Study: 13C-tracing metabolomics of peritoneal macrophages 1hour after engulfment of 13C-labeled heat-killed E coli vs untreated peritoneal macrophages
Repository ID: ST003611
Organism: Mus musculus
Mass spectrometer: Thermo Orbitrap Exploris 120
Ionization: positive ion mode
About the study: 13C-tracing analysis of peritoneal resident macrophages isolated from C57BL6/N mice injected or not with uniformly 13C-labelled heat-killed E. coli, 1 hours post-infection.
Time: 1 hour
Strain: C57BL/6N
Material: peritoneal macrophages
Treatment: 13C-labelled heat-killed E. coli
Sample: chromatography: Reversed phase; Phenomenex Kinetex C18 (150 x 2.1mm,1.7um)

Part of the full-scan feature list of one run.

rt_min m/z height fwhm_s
2.51 327.251 9.8e5 2
2.51 507.867 5.1e5 3
2.51 485.113 4.9e5 2
2.51 505.390 3.6e5 3
2.51 463.131 3.0e5 1
2.51 510.345 2.5e5 3
2.51 322.295 1.8e5 2
2.51 443.807 1.7e5 2
2.51 480.157 1.5e5 1
2.51 349.295 1.2e5 2
2.51 443.240 1.1e5 1
2.51 421.794 1.1e5 2
2.51 441.330 8.9e4 2
2.51 394.352 7.4e4 2
2.51 110.071 1.1e6 1
2.51 124.087 1.1e6 1
2.51 128.118 1.0e6 2
2.51 87.092 1.0e6 2
2.51 126.103 8.1e5 2
2.51 101.071 7.9e5 1
2.51 99.056 7.7e5 1
2.51 97.076 7.3e5 1
2.51 113.071 6.9e5 1
2.51 111.092 6.0e5 1
2.51 112.087 4.8e5 2
2.51 129.066 2.2e5 2
2.51 305.269 1.8e5 2
2.51 86.079 1.6e5 2
2.51 424.272 9.9e4 2
2.51 96.068 7.6e4 2
2.51 446.285 7.4e4 2
2.52 283.224 2.0e5 2
2.52 270.279 1.1e5 1
2.52 228.232 1.1e5 2
2.53 789.524 6.5e4 17
2.53 483.377 1.6e5 3
2.53 488.834 1.1e5 2
2.53 384.325 7.4e4 31
2.54 485.854 4.1e5 3
2.54 383.277 3.7e5 2
2.54 406.353 1.5e5 2
2.54 688.521 1.1e5 2
2.54 311.219 9.0e4 1
2.54 693.477 6.6e4 4
2.54 311.126 2.9e5 2
2.54 110.522 1.0e5 1
2.54 379.114 5.8e4 3
2.55 97.076 1.1e6 1
2.55 101.071 1.1e6 1
2.55 99.056 1.1e6 1
2.55 111.092 1.0e6 1
2.55 113.071 9.5e5 1
2.55 112.087 8.4e5 5
2.55 99.092 4.7e5 3
2.55 151.098 4.3e5 1
2.55 163.098 4.1e5 1
2.55 167.129 3.5e5 1
2.55 113.108 3.5e5 1
2.55 155.129 3.4e5 1
2.55 138.103 3.4e5 5
2.55 136.087 3.0e5 3
2.55 140.118 2.5e5 5
2.55 149.082 2.3e5 5
2.55 129.066 2.2e5 9
2.55 152.118 2.0e5 8
2.55 169.145 2.0e5 8
2.55 101.108 1.9e5 8
2.55 95.061 1.9e5 1
2.55 142.098 1.8e5 3
2.55 125.107 1.7e5 4
2.55 192.124 1.7e5 1
2.55 161.082 1.7e5 8
2.55 179.093 1.7e5 1
2.55 115.087 1.6e5 3
2.55 177.113 1.3e5 3
2.55 154.134 1.3e5 3
2.55 150.103 1.1e5 9
2.55 175.098 8.4e4 7
2.55 127.087 8.3e4 8
2.55 170.093 7.0e4 9
2.55 129.102 6.8e4 2
2.55 166.097 6.5e4 1
2.55 183.124 6.3e4 2
2.55 768.554 7.6e5 35
2.55 766.538 7.0e5 18
2.55 488.332 2.1e5 3
2.55 788.520 1.5e5 12
2.56 383.101 2.1e5 3
2.56 791.540 1.2e5 18
2.56 101.035 5.7e5 3
2.56 114.103 1.8e5 8
2.56 107.061 1.2e5 9
2.56 139.098 7.5e4 9
2.56 251.047 6.2e4 1
2.57 512.416 3.2e5 2
2.57 466.319 1.3e5 3
2.57 769.558 3.8e5 36
2.57 530.324 2.2e5 3
2.57 517.371 2.1e5 2
2.57 111.522 1.1e5 6
2.57 904.694 6.1e4 2
2.58 496.421 6.3e4 2
2.58 473.345 8.4e5 2
2.58 110.522 1.8e5 2
2.58 463.841 1.6e5 2
2.58 454.293 1.6e5 4
2.58 466.820 6.5e4 2
2.58 329.040 5.9e4 1
2.59 468.390 9.8e5 2
2.59 202.135 5.4e5 2
2.59 790.537 2.3e5 19
2.59 452.395 2.0e5 2
2.59 70.065 1.7e5 3
2.59 203.143 9.4e4 1
2.59 228.232 8.8e4 1
2.59 407.436 6.5e4 2
2.59 490.426 5.8e4 3
2.59 112.520 5.8e4 3
2.59 126.103 1.3e6 5
2.59 111.092 9.2e5 4
2.59 153.113 5.7e5 3
2.59 74.060 2.9e5 5
2.59 364.314 1.4e5 3
2.59 111.522 1.2e5 2
2.59 644.495 1.2e5 2
2.59 195.123 1.0e5 2
2.59 137.082 8.9e4 7
2.59 128.082 8.3e4 4
2.59 87.055 8.0e4 9
2.59 154.097 7.0e4 4
2.59 560.881 7.0e4 5
2.59 86.060 6.4e4 9
2.59 558.403 6.0e4 4
2.60 408.368 3.8e5 3
2.60 407.337 9.0e4 2
2.60 600.469 1.6e5 2
2.60 516.855 1.3e5 3
2.60 605.424 1.0e5 1
2.60 204.124 6.6e4 7
2.61 363.311 6.3e5 3
2.61 538.868 9.9e4 3
2.61 536.390 8.0e4 4
2.61 219.174 6.5e4 4
2.61 492.364 1.5e5 3
2.61 72.081 1.4e5 1
2.61 514.377 9.8e4 4
2.61 556.442 2.4e5 2
2.61 561.397 1.7e5 2
2.61 407.277 1.2e5 2
2.61 682.562 8.6e4 4
2.62 336.311 6.1e5 3
2.62 553.256 2.9e5 2
2.62 364.342 2.0e5 3
2.62 548.301 1.9e5 2
2.62 576.332 1.7e5 2
2.62 531.274 1.5e5 2
2.62 801.553 1.2e5 3
2.62 574.316 8.1e4 2
2.62 80.284 6.2e4 4
2.62 860.668 5.9e4 2
2.62 77.842 5.9e4 4
2.62 512.416 3.3e5 2
2.62 517.371 2.4e5 2
2.62 427.246 2.0e5 2
2.62 470.351 1.4e5 3
2.62 475.306 1.1e5 3
2.62 202.109 8.0e4 6
2.62 206.140 7.8e4 11
2.62 112.519 7.0e4 3
2.62 409.383 7.0e4 6
2.62 492.865 6.4e4 2
2.63 113.071 1.0e6 4
2.63 165.113 2.3e5 6
2.63 494.841 1.8e5 3
2.63 194.140 1.4e5 3
2.63 178.109 1.1e5 6
2.63 181.145 1.0e5 3
2.63 497.319 9.4e4 2
2.63 125.071 9.1e4 9
2.63 453.293 8.9e4 3
2.63 167.093 8.2e4 9
2.63 108.068 7.1e4 6
2.63 176.093 6.2e4 8
2.63 558.319 5.9e4 2
2.63 553.390 2.1e5 6
2.63 98.072 1.4e5 10
2.63 190.109 9.4e4 8
2.63 208.156 7.5e4 5
2.64 472.828 2.2e5 3
2.64 111.522 1.6e5 2
2.65 429.305 6.6e4 2
2.65 126.103 1.1e6 2
2.65 101.071 1.0e6 1
2.65 97.076 9.1e5 2
2.65 111.092 8.6e5 2
2.65 122.071 4.3e5 3
2.65 151.098 3.3e5 4
2.65 123.079 2.8e5 6
2.65 311.164 2.6e5 2
2.65 115.050 2.4e5 8
2.65 110.522 2.3e5 7
2.65 450.815 2.1e5 3
2.65 95.061 2.0e5 2
2.65 131.082 2.0e5 9
2.65 103.087 1.7e5 4
2.65 117.066 7.7e4 5
2.65 148.087 6.4e4 4
2.65 343.131 2.9e5 6
2.65 448.338 1.2e5 3
2.65 429.261 8.1e4 2
2.65 816.642 7.6e4 4
2.65 411.119 7.4e4 6
2.66 336.311 3.9e5 2
2.66 319.284 3.0e5 2
2.66 364.342 1.3e5 2
2.66 316.230 1.3e5 2
2.66 428.802 1.3e5 3
2.66 790.591 7.9e4 2
2.66 399.348 7.1e4 22
2.66 795.545 6.5e4 3
2.66 112.520 6.4e4 4
2.67 109.023 1.7e5 11
2.67 367.239 1.4e5 2
2.67 431.280 8.0e4 3
2.67 110.071 8.9e5 1
2.67 297.240 7.3e5 2
2.67 101.071 6.7e5 2
2.67 99.056 6.4e5 2
2.67 480.309 3.2e5 4
2.67 407.847 2.9e5 45
2.67 111.522 1.5e5 2
2.67 502.291 9.4e4 4
2.67 345.257 9.2e4 2
2.67 97.515 6.4e4 11
2.67 182.962 6.0e4 22
2.67 321.206 5.9e4 1
2.68 749.531 7.4e5 17
2.68 771.514 1.6e5 15
2.68 275.258 9.2e4 2
2.68 675.544 7.1e4 34
2.68 407.277 7.2e4 2
2.68 118.528 6.2e4 6
2.68 228.232 6.0e4 2
2.68 401.727 6.0e4 10
2.69 97.076 6.8e5 1
2.69 111.092 6.6e5 1
2.69 137.082 6.1e4 2
2.69 751.519 6.1e4 2
2.69 87.092 1.2e6 1
2.69 124.087 9.7e5 2
2.69 140.118 1.7e5 2
2.69 482.288 1.6e5 3
2.69 280.263 1.0e5 3
2.69 205.017 7.4e4 11
2.70 89.507 6.7e5 9
2.70 770.510 3.1e5 17
2.70 839.563 6.4e4 39
2.70 394.338 1.0e5 39
2.70 707.492 9.5e4 3
2.70 796.077 5.7e4 8
2.70 300.290 2.2e5 2
2.70 658.511 1.2e5 3
2.70 427.245 1.1e5 2
2.70 434.305 6.5e4 6
2.70 112.519 6.1e4 2
2.70 400.338 5.9e4 20
2.71 663.468 6.8e4 3
2.71 111.522 2.2e5 5
2.71 570.458 1.3e5 4
2.71 216.151 1.3e5 1
2.71 619.440 8.0e4 3
2.71 429.261 7.2e4 4
2.72 224.988 8.4e4 26
2.72 614.484 1.1e5 4
2.73 407.346 5.7e5 45
2.73 398.340 4.5e5 47
2.73 526.432 1.8e5 4
2.73 723.516 1.4e5 14
2.73 531.387 1.3e5 4
2.73 575.413 9.1e4 4
2.73 482.405 3.7e5 3
2.73 487.361 3.4e5 3
2.73 200.972 1.3e5 29
2.74 223.988 7.4e5 37
2.74 728.589 8.2e4 3
2.74 438.379 6.7e5 3
2.74 195.123 7.4e4 2
2.74 377.326 4.1e5 3
2.74 422.384 3.4e5 3
2.74 466.410 8.8e4 3
2.75 508.304 3.5e5 3
2.75 110.522 1.3e5 4
2.75 763.603 1.2e5 2
2.75 530.286 7.7e4 3
2.75 429.373 7.5e4 5
2.75 378.358 3.4e5 4
2.76 350.327 9.8e5 4
2.76 333.300 2.8e5 4
2.76 371.256 5.9e4 3
2.76 124.087 1.3e6 1
2.76 99.056 1.3e6 1
2.76 110.071 1.0e6 2
2.76 113.071 9.8e5 1
2.76 111.092 9.7e5 3
2.76 128.118 8.3e5 1
2.76 97.076 8.0e5 1
2.76 126.103 7.0e5 1
2.76 101.071 6.9e5 1
2.76 101.035 6.0e5 2
2.76 163.098 4.2e5 6
2.76 311.256 2.9e5 4
2.76 74.060 2.9e5 3
2.76 425.287 1.3e5 2
2.76 76.039 1.0e5 2
2.77 376.342 9.0e4 3
2.77 744.495 7.7e4 11
2.77 789.548 7.5e4 18
2.77 566.322 6.6e4 5
2.77 202.078 1.3e6 43
2.77 544.340 2.7e5 4
2.77 206.140 7.6e4 5
2.77 501.849 6.6e4 3
2.77 750.624 6.3e4 30
2.77 112.520 5.8e4 4
2.78 450.379 2.1e5 2
2.78 455.334 8.5e4 2
2.78 112.087 8.0e5 2
2.78 153.113 6.3e5 4
2.78 151.098 3.6e5 1
2.78 113.108 3.2e5 3
2.78 138.103 3.1e5 2
2.78 169.145 1.7e5 2
2.78 152.118 1.7e5 3
2.78 125.107 1.7e5 3
2.78 111.522 1.4e5 2
2.78 181.145 9.4e4 4
2.78 196.156 8.9e4 4
2.78 137.082 8.5e4 3
2.78 394.840 7.6e4 14
2.78 127.087 7.3e4 3
2.78 154.097 7.2e4 4
2.78 158.092 5.7e4 2
2.79 398.842 2.7e5 44
2.79 545.344 8.4e4 5
2.79 684.562 7.7e4 4
2.79 477.358 7.5e4 3
2.79 101.035 7.7e5 2
2.79 554.176 6.5e5 1
2.79 559.132 5.7e5 2
2.79 122.071 5.6e5 2
2.79 140.082 4.6e5 3
2.79 99.092 3.6e5 2
2.79 722.512 3.4e5 13
2.79 115.050 3.4e5 2
2.79 136.087 3.1e5 2
2.79 86.080 2.9e5 3
2.79 475.363 2.7e5 4
2.79 129.066 2.6e5 2
2.79 95.061 2.4e5 3
2.79 371.101 2.3e5 2
2.79 103.087 2.3e5 2
2.79 149.082 2.3e5 2
2.79 140.118 2.2e5 3
2.79 131.082 2.0e5 3
2.79 98.072 1.8e5 3
2.79 101.108 1.7e5 3
2.79 142.098 1.7e5 2
2.79 114.103 1.5e5 2
2.79 115.087 1.4e5 4
2.79 84.064 1.4e5 4
2.79 138.066 1.2e5 5
2.79 148.087 1.0e5 2
2.79 119.082 9.9e4 3
2.79 763.602 9.5e4 13
2.79 128.082 8.8e4 4
2.79 167.093 8.4e4 5
2.79 519.139 8.1e4 1
2.79 170.093 7.2e4 3
2.79 688.492 6.5e4 15
2.79 582.207 6.2e4 1
2.79 454.293 3.3e5 5
2.79 703.476 2.5e5 3
2.79 796.585 1.9e5 60
2.79 457.823 7.9e4 3
2.80 473.357 1.2e5 5
2.80 568.340 8.4e4 5
2.80 738.507 7.2e4 9
2.80 399.343 6.9e4 8
2.80 110.522 1.0e5 1
2.81 113.108 1.8e5 2
2.81 476.275 7.7e4 5
2.81 468.309 5.7e4 6
2.82 385.834 9.7e4 14
2.82 640.536 7.7e4 3
2.82 479.836 7.1e4 4
2.82 124.087 1.0e6 2
2.82 99.056 9.2e5 2
2.82 110.071 8.6e5 2
2.82 113.071 7.2e5 2
2.82 101.071 5.2e5 2
